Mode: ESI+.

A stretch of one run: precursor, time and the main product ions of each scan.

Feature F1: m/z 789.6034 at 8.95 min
mz,intensity
789.6061,100
788.0446,4
787.5906,20
787.5362,6
786.5822,4
785.5480,7
623.4653,6
620.5304,4
311.2894,5
117.0893,5

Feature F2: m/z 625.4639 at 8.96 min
mz,intensity
625.4653,11
623.0300,27
622.0283,100
558.0153,3
540.0036,6
477.9936,2
475.9937,3
393.9686,2
331.9545,3
245.9363,2

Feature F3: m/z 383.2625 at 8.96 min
mz,intensity
193.1408,12
192.1375,100
119.0483,15

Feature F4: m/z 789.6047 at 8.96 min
mz,intensity
789.6052,100
787.5969,29
787.5416,10
787.0293,5
785.5608,5
785.5248,5
621.4512,5
475.8181,5
309.2794,8
121.1007,6

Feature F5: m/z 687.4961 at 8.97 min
mz,intensity
685.5237,100
684.9760,12
684.5176,15
429.2684,16
401.2341,14
309.2779,39
307.2685,15
214.1527,18
173.1549,17
133.0868,13

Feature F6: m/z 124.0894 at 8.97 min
mz,intensity
124.0861,100
115.9633,2
83.0591,3

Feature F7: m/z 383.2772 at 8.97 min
mz,intensity
193.1413,10
192.1376,100
119.0487,12

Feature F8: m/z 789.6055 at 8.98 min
mz,intensity
789.6033,100
788.0125,6
787.5842,21
787.5238,6
786.5801,8
786.0231,7
785.4892,5
496.3328,6
447.3057,5
309.2781,13

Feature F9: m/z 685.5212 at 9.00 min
mz,intensity
685.5223,100
683.1176,10
603.4280,7
401.2406,7
399.2017,6
326.2779,6
309.2706,7
307.2643,10
173.1576,8
115.1149,7

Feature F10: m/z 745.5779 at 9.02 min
mz,intensity
745.5802,100
743.5652,26
743.4853,3
742.5569,6
742.5121,8
715.4694,5
317.1848,3
236.1525,4
176.1509,4
165.0914,3

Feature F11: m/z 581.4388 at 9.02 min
mz,intensity
581.4376,100
579.4631,8
579.3856,8
578.3806,8
282.2751,10
231.1691,6
182.9716,7
167.1100,6
166.1242,7
117.0923,6

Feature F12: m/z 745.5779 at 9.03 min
mz,intensity
745.5803,100
743.9673,3
743.5624,28
743.5040,11
742.6201,2
742.4967,4
504.4019,2
491.3666,2
472.2920,2
323.2510,3

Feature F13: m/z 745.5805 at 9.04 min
mz,intensity
745.5806,100
743.5694,14
743.0165,2
742.5064,4
741.5955,2
553.3420,2
490.3195,2
323.2583,2
311.2609,2
233.1731,2

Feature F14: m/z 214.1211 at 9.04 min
mz,intensity
214.1207,100
186.1046,4
143.9737,6

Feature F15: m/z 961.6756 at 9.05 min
mz,intensity
961.6859,100
959.6877,10
958.6569,18
958.5675,14
957.6378,14
878.5701,8
865.1281,8
659.3708,11
244.0713,8
117.0832,11

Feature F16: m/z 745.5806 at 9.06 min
mz,intensity
745.5814,100
743.5649,15
743.4907,4
742.5778,2
742.5052,4
741.4958,3
486.2973,2
309.2862,5
283.2599,2
187.1324,2

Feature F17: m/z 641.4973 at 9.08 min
mz,intensity
641.5001,100
639.5128,9
639.4512,29
638.7596,12
385.2284,11
207.0952,9
206.1403,8
202.1387,9
173.0913,8
108.0850,8

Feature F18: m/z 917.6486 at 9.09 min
mz,intensity
917.6530,100
915.6863,5
915.6179,4
915.0983,4
914.5706,4
913.7313,5
896.7943,3
689.4777,4
522.0139,4
129.9330,7

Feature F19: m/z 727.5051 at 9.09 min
mz,intensity
727.5107,100
726.0042,8
725.5255,17
724.5641,7
724.5078,9
620.9084,8
471.1780,7
438.1407,7
186.1325,10
108.0867,11

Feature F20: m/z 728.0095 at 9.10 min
mz,intensity
728.0090,100
726.4974,15
725.5840,9
725.5437,10
725.4830,12
725.0269,16
724.5779,12
708.6132,8
391.2447,8
166.1320,8

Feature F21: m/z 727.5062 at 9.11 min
mz,intensity
727.5091,100
725.5519,17
725.5102,10
724.5761,13
724.5428,11
723.5667,8
546.5260,11
283.2637,6
262.2527,18
215.1233,6

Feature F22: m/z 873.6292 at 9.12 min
mz,intensity
873.6312,100
871.5681,3
870.6825,3
870.5849,5
869.6350,2
869.5848,3
743.9667,2
553.3584,2
141.1285,2
81.0714,2

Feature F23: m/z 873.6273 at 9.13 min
mz,intensity
873.6245,100
871.0852,4
870.5858,3
870.0624,2
869.6251,4
863.5833,2
817.8931,2
650.3934,2
309.2731,3
101.0583,2

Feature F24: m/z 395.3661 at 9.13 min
mz,intensity
395.3696,100
393.2251,16
327.3238,11
275.2783,14
206.1530,14
199.1444,12
175.1460,12
133.1010,21
95.0845,19
81.0702,17

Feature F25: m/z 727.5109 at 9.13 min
mz,intensity
727.5115,100
725.5483,9
725.4156,4
724.5892,8
724.5073,9
688.7099,4
367.1619,5
291.2090,4
250.9041,4
195.1158,5

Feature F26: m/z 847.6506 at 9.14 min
mz,intensity
847.6486,100
845.6301,12
845.5610,9
844.5524,7
844.0276,7
843.5466,5
764.4929,5
309.2724,5
217.2038,5
161.1236,5

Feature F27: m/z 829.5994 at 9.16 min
mz,intensity
829.5989,100
827.6586,3
827.6203,3
826.8259,3
825.5975,3
629.4299,3
285.2806,3
163.1254,3
159.1443,3
117.0885,3

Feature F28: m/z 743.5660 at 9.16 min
mz,intensity
743.5653,100
741.5676,10
741.5034,7
739.4976,5
691.5098,4
485.2843,4
411.4088,4
271.1817,4
210.1180,4
89.0583,4

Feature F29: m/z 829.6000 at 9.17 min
mz,intensity
829.6001,100
827.0508,2
826.5526,3
825.5633,2
822.8715,2
601.3837,2
311.2983,3
307.2674,2
286.2792,2
133.0882,2

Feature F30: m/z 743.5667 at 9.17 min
mz,intensity
743.5629,100
741.5710,9
741.5452,7
741.4828,5
740.5539,5
740.4869,9
667.0843,4
461.3073,4
311.2802,4
282.0974,4

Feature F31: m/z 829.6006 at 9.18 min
mz,intensity
829.6021,100
827.5624,6
827.0442,3
826.5473,4
825.6354,2
825.5582,4
309.2822,3
256.2381,3
237.1166,3
117.0878,2

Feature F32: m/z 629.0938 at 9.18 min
mz,intensity
629.0962,100
626.9248,18
626.4193,25
625.0903,17
411.7237,17
411.3630,17
315.1447,15
247.8313,21
247.1566,15
215.1452,22

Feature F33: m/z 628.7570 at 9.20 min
mz,intensity
628.7555,100
625.9584,9
625.4343,15
621.4459,6
435.3759,6
344.9091,7
302.2051,7
190.9006,9
117.0879,11
90.0611,6

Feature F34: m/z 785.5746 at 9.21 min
mz,intensity
785.5760,100
783.5332,5
783.0234,3
782.5310,6
782.0165,4
311.2880,3
300.2906,2
183.2143,5
137.1072,3
117.0932,3

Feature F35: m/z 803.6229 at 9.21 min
mz,intensity
803.6243,100
801.6008,19
801.0583,4
800.5958,3
800.5418,5
799.5930,4
734.5053,3
353.2746,3
311.2915,3
309.2736,5

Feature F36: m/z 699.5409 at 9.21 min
mz,intensity
699.5386,100
697.5796,10
697.4313,11
697.0222,4
696.4865,5
648.4966,5
539.3107,4
534.4357,4
423.1577,5
336.2219,4

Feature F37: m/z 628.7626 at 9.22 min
mz,intensity
628.7567,100
625.9295,15
610.4954,15
469.3453,16
421.9674,15
350.3041,14
247.8345,17
185.1113,15
177.1031,15
119.0831,15

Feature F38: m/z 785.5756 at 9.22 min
mz,intensity
785.5742,100
783.5329,3
782.5148,4
782.0779,3
309.2758,4
307.2663,3
255.2299,3
242.2533,3
166.1217,3
108.0842,3

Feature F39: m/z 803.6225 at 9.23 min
mz,intensity
803.6213,100
802.0329,3
801.6051,13
801.5662,6
800.6167,2
800.5554,4
799.5278,4
619.7702,3
309.2782,4
153.0611,3

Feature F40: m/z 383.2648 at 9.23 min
mz,intensity
193.1409,10
192.1374,100
119.0482,15

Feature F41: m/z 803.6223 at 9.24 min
mz,intensity
803.6209,100
802.0401,6
801.5956,19
801.5408,9
801.0660,5
800.5329,4
800.0417,3
310.2802,3
166.1300,3
117.0889,3

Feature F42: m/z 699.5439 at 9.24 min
mz,intensity
699.5391,100
697.5583,14
697.4874,7
697.4197,17
465.2552,8
417.2856,12
325.6699,8
255.2356,7
195.1514,8
80.9472,9

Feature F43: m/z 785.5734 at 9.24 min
mz,intensity
785.5746,100
783.5734,11
783.4949,13
783.0382,24
782.5166,33
782.0260,14
781.5272,36
310.2854,11
309.2812,15
89.0597,15

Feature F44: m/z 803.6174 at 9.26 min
mz,intensity
803.6229,100
801.6016,35
801.5079,8
801.0527,5
800.5510,7
800.1821,6
799.8765,5
309.2754,11
307.2641,13
117.0900,5

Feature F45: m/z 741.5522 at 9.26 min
mz,intensity
741.5501,100
740.0045,4
739.4946,10
738.5435,5
738.4895,6
737.9844,5
485.2944,5
311.3199,3
310.2828,3
307.2625,3

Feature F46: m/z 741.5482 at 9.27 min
mz,intensity
741.5523,100
739.9913,4
739.5739,6
739.5042,6
739.0093,8
738.5102,5
738.0121,6
272.2042,4
185.1321,4
173.1530,4

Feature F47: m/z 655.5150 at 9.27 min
mz,intensity
655.5131,100
653.5341,6
653.4124,13
651.3300,5
374.2563,5
373.2538,8
245.1438,6
191.1317,5
123.0391,5
87.0789,5

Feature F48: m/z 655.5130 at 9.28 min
mz,intensity
655.5135,100
653.4089,22
652.9798,6
652.4429,7
636.4960,5
373.2484,8
371.2497,4
323.0806,11
181.0239,5
121.0760,4

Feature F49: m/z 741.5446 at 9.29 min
mz,intensity
741.5468,100
740.0214,6
739.5658,10
739.4965,7
738.9921,6
738.6052,7
737.9880,6
535.2848,6
486.2806,7
485.2849,6

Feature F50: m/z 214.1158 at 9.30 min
mz,intensity
214.1194,100
185.9675,4
167.0846,5
133.9301,4
120.0605,4
115.9598,3
111.0553,3
111.0371,4

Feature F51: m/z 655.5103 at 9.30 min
mz,intensity
655.5135,100
653.5346,14
653.4750,7
653.4013,25
652.7966,6
373.2542,7
329.2305,12
282.2845,7
279.0603,8
192.1509,6

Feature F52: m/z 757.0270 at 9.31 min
mz,intensity
757.0298,100
755.5221,5
754.5392,5
754.0735,8
753.4996,7
753.2673,4
375.0079,5
307.2610,5
175.1337,4
117.0887,10

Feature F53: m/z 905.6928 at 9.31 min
mz,intensity
905.6876,100
903.6626,33
903.1150,11
901.5916,7
822.5366,6
819.5632,7
309.2035,7
255.2348,6
181.1218,7
99.0816,8

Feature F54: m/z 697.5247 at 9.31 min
mz,intensity
697.5172,100
695.9905,10
695.5291,9
695.4870,20
694.9554,10
591.8746,8
417.2774,9
367.1095,12
187.1549,10
81.0295,11

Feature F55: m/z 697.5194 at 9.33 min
mz,intensity
697.5212,100
695.5325,9
694.6177,8
694.5222,8
694.4730,17
648.7734,9
306.3020,9
224.0634,8
89.0716,9
89.0587,15

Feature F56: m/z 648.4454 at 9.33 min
mz,intensity
648.4422,100
646.4926,12
645.4620,15
503.3402,11
464.2196,11
363.8997,12
314.7393,11
215.1541,18
189.1667,10
81.0282,14

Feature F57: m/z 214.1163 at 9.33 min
mz,intensity
214.1189,100
212.1052,5
176.9544,5
139.1111,6

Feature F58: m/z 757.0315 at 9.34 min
mz,intensity
757.0293,100
755.5061,13
755.1415,11
754.5847,22
754.5504,14
754.0468,18
753.5773,27
731.1040,11
330.2517,14
309.2806,14

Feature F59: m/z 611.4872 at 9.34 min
mz,intensity
611.4837,100
609.4943,11
609.4359,7
609.3755,27
608.4172,13
409.1918,7
347.1537,12
329.2285,26
285.0245,8
279.0612,10

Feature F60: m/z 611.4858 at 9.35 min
mz,intensity
611.4818,100
609.5209,9
609.4604,10
609.3693,28
608.3852,10
356.2565,7
312.3093,6
307.1440,7
279.0565,10
182.1267,8

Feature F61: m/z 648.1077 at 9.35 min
mz,intensity
648.1027,100
646.4630,12
645.4894,17
644.9282,16
644.7043,12
373.2581,13
323.1988,13
285.2522,12
177.1185,12
175.1329,16

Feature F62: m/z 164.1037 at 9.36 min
mz,intensity
164.1065,100
147.0927,1
136.0778,1
120.0520,2
119.0480,21
118.0620,1
93.0694,1
91.0533,1
83.0617,1

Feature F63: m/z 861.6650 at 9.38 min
mz,intensity
861.6603,100
859.6501,28
858.6018,6
858.5571,10
803.5560,7
453.2917,6
371.2711,6
283.2874,6
227.1209,6
195.1411,6

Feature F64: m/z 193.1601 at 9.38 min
mz,intensity
120.0516,6
119.0483,100
100.0751,5
91.0539,2

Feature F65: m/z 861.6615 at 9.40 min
mz,intensity
861.6618,100
859.6451,26
859.0860,7
858.5938,11
857.5621,5
803.2307,6
717.9381,5
679.4568,4
673.3947,5
165.1115,6

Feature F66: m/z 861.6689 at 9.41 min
mz,intensity
861.6619,100
860.0546,5
859.6537,32
859.5829,15
859.0952,6
858.5880,11
487.3384,5
309.2799,7
267.1555,5
166.1311,5

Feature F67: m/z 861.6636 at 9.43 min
mz,intensity
861.6649,100
859.7061,5
859.6510,17
859.0903,14
858.6620,6
858.0438,4
857.6496,7
803.8881,5
674.0519,4
192.1395,4

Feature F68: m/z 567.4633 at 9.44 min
mz,intensity
567.4659,100
565.4186,9
565.3419,34
564.3593,10
449.3235,11
447.3381,9
365.1653,8
310.3106,14
309.3182,10
282.2804,23

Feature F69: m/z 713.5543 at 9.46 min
mz,intensity
713.5538,100
712.0015,9
711.5741,8
711.5295,14
711.4731,16
710.4893,17
631.4051,7
411.2848,9
214.0799,8
99.0856,8

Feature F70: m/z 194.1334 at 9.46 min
mz,intensity
192.1379,30
121.0539,5
120.0516,100
119.0486,68
100.0764,4
91.0541,3

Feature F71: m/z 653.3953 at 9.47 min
mz,intensity
653.3932,100
651.5106,11
651.4523,26
650.4481,26
373.2494,16
291.2078,13
280.0705,14
279.0613,23
133.0839,14
101.0695,11

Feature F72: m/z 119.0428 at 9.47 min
mz,intensity
109.0621,12
108.0194,13
97.0048,8
91.0535,100

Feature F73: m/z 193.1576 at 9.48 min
mz,intensity
120.0516,7
119.0485,100
100.0751,4
91.0536,3

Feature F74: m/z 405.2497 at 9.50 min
mz,intensity
358.0196,7
249.1074,8
232.1272,8
215.1233,29
214.1201,100
213.1177,7
200.8651,7
192.1397,8
164.1038,7
120.9566,7

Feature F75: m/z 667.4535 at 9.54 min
mz,intensity
667.4556,100
665.8006,20
665.5187,18
664.5333,14
313.2000,15
283.2654,17
247.8314,31
175.1272,17
115.0725,14
99.0834,14

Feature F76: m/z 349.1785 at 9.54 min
mz,intensity
347.1923,100
334.1538,70
297.1919,97
293.1435,78
224.1194,73
220.1213,68
192.1361,89
175.0767,87
164.1187,73
110.0903,59

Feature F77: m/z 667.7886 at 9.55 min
mz,intensity
667.7864,100
665.4993,11
665.4526,18
664.4812,9
525.3690,9
409.2693,10
279.1815,11
267.8452,9
173.0854,9
99.0801,11

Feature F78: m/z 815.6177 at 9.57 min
mz,intensity
815.6210,100
813.0944,8
812.5826,5
812.5374,6
732.5197,6
525.8428,8
497.2898,7
283.2609,10
214.1120,6
119.0466,5

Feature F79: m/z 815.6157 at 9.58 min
mz,intensity
815.6237,100
813.5677,10
812.5642,6
727.4471,7
608.9138,6
588.4226,9
493.6592,6
302.2073,6
233.1788,7
156.1202,6

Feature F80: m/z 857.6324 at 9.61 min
mz,intensity
857.6355,100
854.6304,8
854.2356,10
732.4069,9
503.3770,10
459.3310,9
429.2856,9
398.2520,8
283.2651,11
117.0896,13

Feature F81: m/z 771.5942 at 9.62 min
mz,intensity
771.5975,100
769.5638,15
769.0240,8
768.2948,14
768.0389,17
767.7794,17
767.5740,12
485.2862,10
322.7202,8
269.1386,8

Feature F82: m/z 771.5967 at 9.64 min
mz,intensity
771.5966,100
769.6039,8
769.5223,6
768.5339,10
768.0460,11
751.2394,6
662.4625,8
485.3054,6
309.2794,8
135.1224,6

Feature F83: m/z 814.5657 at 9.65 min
mz,intensity
814.5669,100
812.0533,15
812.0172,16
811.6072,17
797.5794,13
518.3996,14
363.9193,12
283.2605,14
273.1625,12
267.1881,12

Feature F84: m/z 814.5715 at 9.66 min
mz,intensity
814.5835,100
812.6122,13
812.5686,14
461.7260,6
409.2652,9
366.2543,7
349.2331,7
331.2324,11
314.2368,6
311.1816,8

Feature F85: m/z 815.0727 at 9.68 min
mz,intensity
815.0742,100
813.5041,12
812.5707,11
812.1063,15
729.4852,14
728.4960,16
487.2049,12
425.2118,12
301.2275,12
175.1309,11

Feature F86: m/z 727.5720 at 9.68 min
mz,intensity
727.5651,100
725.4983,10
724.7446,5
685.4473,9
633.1597,6
561.4729,6
475.2761,5
459.2547,8
309.2809,6
227.1948,5

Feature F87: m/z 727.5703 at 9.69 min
mz,intensity
727.5701,100
724.4945,7
723.9677,7
723.4968,6
685.4376,11
467.2289,5
378.7591,6
361.2212,5
336.2665,5
311.3051,5

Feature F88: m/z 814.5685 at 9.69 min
mz,intensity
814.5715,100
812.5504,14
812.0776,13
811.5634,11
795.5267,9
786.9313,10
786.4715,10
728.9767,13
418.2848,10
234.1840,10

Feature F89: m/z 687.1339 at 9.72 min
mz,intensity
687.1391,100
685.4363,23
684.9740,33
684.5459,19
684.4772,48
683.5380,33
683.4775,61
683.3948,16
365.9959,15
190.1182,16

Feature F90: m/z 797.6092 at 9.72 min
mz,intensity
797.6063,100
796.0378,13
795.6519,21
795.6073,13
794.5272,9
794.2073,9
739.8454,8
687.4600,12
253.2208,9
117.0850,8

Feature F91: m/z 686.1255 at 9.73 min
mz,intensity
686.1341,53
684.5463,81
684.4726,57
683.9860,80
683.5405,100
683.4714,80
682.9924,23
237.1138,19
223.0532,20
100.1218,17

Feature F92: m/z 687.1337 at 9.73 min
mz,intensity
687.1318,100
685.5754,9
685.4525,9
684.9747,8
684.5490,17
684.4822,10
683.9819,14
683.5435,25
683.4699,10
496.3228,7

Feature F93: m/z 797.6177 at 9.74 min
mz,intensity
797.6082,100
795.6608,18
795.5922,22
794.8533,11
794.5322,15
794.0399,21
793.5533,18
717.0137,9
367.2474,11
194.2027,9

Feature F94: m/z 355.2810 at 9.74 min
mz,intensity
355.2806,58
353.1648,7
268.0550,7
192.1371,100
165.1095,6
164.1534,6
164.1121,7
119.0482,24
95.0842,6
87.9794,6

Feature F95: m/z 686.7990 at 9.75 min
mz,intensity
686.7999,100
684.9706,16
684.5495,49
684.4695,18
683.9501,7
683.5441,75
683.4767,16
644.1638,6
525.8541,10
473.0360,9

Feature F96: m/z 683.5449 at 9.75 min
mz,intensity
683.5436,100
682.0079,9
681.9626,14
681.5572,6
681.5161,7
680.4407,6
505.3276,9
496.3038,7
271.1570,6
238.9952,6

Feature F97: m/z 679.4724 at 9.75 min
mz,intensity
677.4659,63
677.1160,41
676.7689,100
676.4930,43
676.3733,30
675.9937,34
445.2913,36
352.7150,34
228.8203,31
117.0929,38

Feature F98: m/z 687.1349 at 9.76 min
mz,intensity
687.1367,100
685.5421,9
685.4830,12
685.4286,6
684.9612,9
684.8235,6
684.5456,35
684.4784,10
683.9777,10
683.5392,45

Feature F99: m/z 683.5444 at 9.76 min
mz,intensity
683.5436,100
681.4950,12
681.4452,10
681.2033,17
680.9398,13
680.4398,9
631.9703,10
334.2781,12
307.2614,18
157.0682,9

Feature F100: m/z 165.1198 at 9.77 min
mz,intensity
136.0914,19
124.0879,24
123.0807,28
122.0869,22
120.0484,18
119.0503,100
83.0661,31
81.0494,29

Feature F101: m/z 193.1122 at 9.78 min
mz,intensity
120.0514,6
119.0483,100
100.0757,5
91.0531,2

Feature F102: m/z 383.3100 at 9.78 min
mz,intensity
193.1406,11
192.1377,100
119.0483,13

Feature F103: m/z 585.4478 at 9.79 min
mz,intensity
585.4469,100
583.2322,7
582.4863,7
558.0204,9
529.3951,6
394.9974,6
297.1251,6
222.9811,8
192.1407,13
101.0602,6

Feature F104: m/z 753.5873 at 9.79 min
mz,intensity
753.5880,100
751.5729,11
751.0043,17
750.4828,14
749.8442,9
677.4730,9
585.4506,10
473.9825,9
441.3047,9
173.0854,9

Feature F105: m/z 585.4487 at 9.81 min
mz,intensity
585.4481,100
583.4088,3
558.0156,3
529.3984,4
427.1336,3
231.1411,3
229.9433,3
192.1427,3
190.9015,4
102.0739,3

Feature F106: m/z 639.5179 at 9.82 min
mz,intensity
639.5187,100
637.9968,7
637.4446,9
636.4446,15
495.3132,7
339.1448,7
283.2653,6
225.1128,7
218.9298,8
188.9871,10

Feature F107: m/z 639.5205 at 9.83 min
mz,intensity
639.5159,100
637.8788,5
637.4471,16
637.2781,6
637.1116,5
636.9504,6
636.7488,5
636.4565,6
636.3304,5
494.3304,5

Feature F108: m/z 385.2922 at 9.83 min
mz,intensity
385.2920,3
194.1428,2
193.1414,13
192.1373,100
120.0522,2
119.0487,18

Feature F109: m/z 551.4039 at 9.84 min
mz,intensity
551.4045,100
549.6200,16
549.4016,20
372.2823,15
339.2011,15
339.1429,15
216.0112,14
214.1257,15
198.9957,17
192.1389,23

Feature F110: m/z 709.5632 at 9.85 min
mz,intensity
709.5601,100
707.4901,10
707.4591,12
706.9807,26
706.8227,8
706.7187,7
706.4767,15
706.1490,12
705.9880,10
190.8982,10

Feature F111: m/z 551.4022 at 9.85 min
mz,intensity
551.3981,100
549.2526,10
548.2770,8
427.8015,7
343.2411,9
336.9062,9
306.1398,7
214.1213,19
209.0817,18
142.1034,8

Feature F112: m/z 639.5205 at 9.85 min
mz,intensity
639.5224,100
637.5442,7
636.9792,9
636.6602,8
636.4590,17
570.5046,7
438.2804,8
335.2010,12
211.0302,7
101.1062,8

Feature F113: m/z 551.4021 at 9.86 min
mz,intensity
551.4030,100
549.5137,4
394.8397,4
357.1794,4
276.1365,4
253.0985,5
251.0922,4
217.0779,4
214.1166,25
196.1449,4

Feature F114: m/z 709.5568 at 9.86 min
mz,intensity
709.5606,100
707.4892,16
706.8107,9
706.6293,9
706.5441,7
706.4675,15
706.1456,17
705.9930,11
705.8102,16
227.8131,8

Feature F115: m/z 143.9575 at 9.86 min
mz,intensity
135.9803,6
132.9625,9
131.9612,93
121.9645,100
114.9522,7
85.9399,6

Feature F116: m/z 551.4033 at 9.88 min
mz,intensity
551.4075,100
549.2668,5
469.3347,4
445.3459,5
369.2196,5
270.2152,5
214.1203,13
185.2002,4
123.0374,4
82.0754,4

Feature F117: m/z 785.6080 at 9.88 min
mz,intensity
785.6087,100
783.5002,21
783.0134,15
781.7612,19
781.5427,11
730.5139,10
353.2065,11
309.2348,12
293.1438,11
90.9856,11

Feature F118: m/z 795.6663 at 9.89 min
mz,intensity
795.6622,100
794.0342,12
793.6078,14
793.5479,13
792.5303,18
791.5471,11
708.5000,13
523.4858,11
188.1006,11
126.0278,11
